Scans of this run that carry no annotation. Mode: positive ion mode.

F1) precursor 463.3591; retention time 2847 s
148.9838=24  164.9218=16  208.1369=18  241.0952=19  261.1891=21  318.1581=16  341.2841=22  341.3171=16  350.1981=19  353.2373=18  377.1814=16  416.9252=16  419.3486=21  431.3888=22  444.2447=17  447.3388=16  460.3346=19  461.2648=100

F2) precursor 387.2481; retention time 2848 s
104.9929=56  106.0653=100  132.1266=50  133.0998=53  170.0968=77  174.9019=10  221.2223=52  244.1582=58  278.2496=82  292.1915=63  317.2452=65  340.1204=47  347.2940=61  349.2719=65  367.3484=66  385.1743=98  385.2978=97  385.3304=44

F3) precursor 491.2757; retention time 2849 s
147.1135=61  195.0056=47  207.1008=100  315.1926=41  353.2421=87  357.1410=35  358.0217=43  421.3091=50  427.3102=58  444.8648=43  449.1740=48  451.3531=46  452.3533=50  469.4016=47  484.4126=36  489.2122=46  489.2485=39  491.2738=57

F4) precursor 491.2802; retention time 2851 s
123.1179=46  158.9626=62  202.1163=39  207.1050=50  208.0963=39  226.9458=50  357.1638=44  382.7580=39  423.2494=47  425.3035=43  427.3127=53  433.2359=47  449.1668=48  449.2944=40  449.3335=41  469.3615=47  489.3481=79  491.2830=100

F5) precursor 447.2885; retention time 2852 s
175.1096=21  188.0354=17  225.0238=17  226.9546=27  229.0776=19  242.9227=35  243.9343=20  244.1455=17  376.3393=18  378.8895=17  381.3009=55  381.3318=19  427.3255=19  444.3361=16  444.8056=19  445.2796=19  445.3248=40  447.2857=100

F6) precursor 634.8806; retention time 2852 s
158.9623=66  164.9161=39  186.0720=32  198.9770=28  207.0536=29  226.9491=76  355.9850=27  362.9236=79  427.3040=35  430.9176=38  431.9457=35  495.4322=41  567.2540=31  567.2910=35  597.2499=100  631.4313=41  632.4464=55  633.1152=39

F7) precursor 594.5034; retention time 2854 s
186.9196=19  192.0819=25  232.2794=22  257.1431=20  264.2744=25  362.8579=20  392.8181=19  422.8032=20  460.7998=26  482.7777=18  495.3821=40  556.3607=20  576.4324=23  591.4173=29  592.4736=100  592.5196=55  592.8693=19  594.5115=28

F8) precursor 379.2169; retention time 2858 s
131.0024=76  150.0367=84  179.1829=76  190.0234=76  204.9252=87  223.9935=78  229.8794=76  244.9235=71  266.8888=71  278.9059=86  302.8512=72  316.1964=71  330.0677=100  338.0192=73  343.8826=72  347.6725=80  347.7096=72  371.0741=76

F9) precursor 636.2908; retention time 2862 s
136.9261=78  144.0693=76  261.0643=51  313.2689=63  338.2206=65  433.2249=55  473.1915=69  475.2063=65  495.4317=80  537.5331=50  538.2590=100  596.2933=77  597.2963=62  598.2641=52  599.2612=56  607.4426=51  613.2662=61  625.3116=54

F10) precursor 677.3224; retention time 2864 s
154.9327=58  219.9766=53  415.0685=68  537.4884=62  559.5411=72  594.2605=62  597.2966=74  612.3088=53  627.4377=54  629.2617=100  629.4515=55  639.2792=73  641.2850=49  652.2531=66  652.2734=51  652.2834=67  657.3007=69  675.2766=54

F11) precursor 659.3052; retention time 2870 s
264.2706=47  266.0417=41  317.0612=66  501.3289=40  517.7018=54  527.6802=42  537.1961=40  597.3496=48  613.2117=46  616.7200=44  631.2869=49  636.2815=59  638.7391=41  650.1622=45  650.2941=44  654.3024=100  655.2715=40  657.2657=43

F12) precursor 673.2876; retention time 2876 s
91.0122=39  583.2558=54  584.2454=51  591.2411=44  594.2914=61  595.8234=37  609.2438=65  611.2447=53  611.3220=37  627.2463=100  627.2823=57  629.2991=56  631.2724=43  633.3297=41  637.1934=41  645.2550=71  650.2594=88  651.2644=49

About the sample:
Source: Mus musculus
Acquired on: maXis
Material: feces
Study: Autism MIA mouse model 20140808
MassIVE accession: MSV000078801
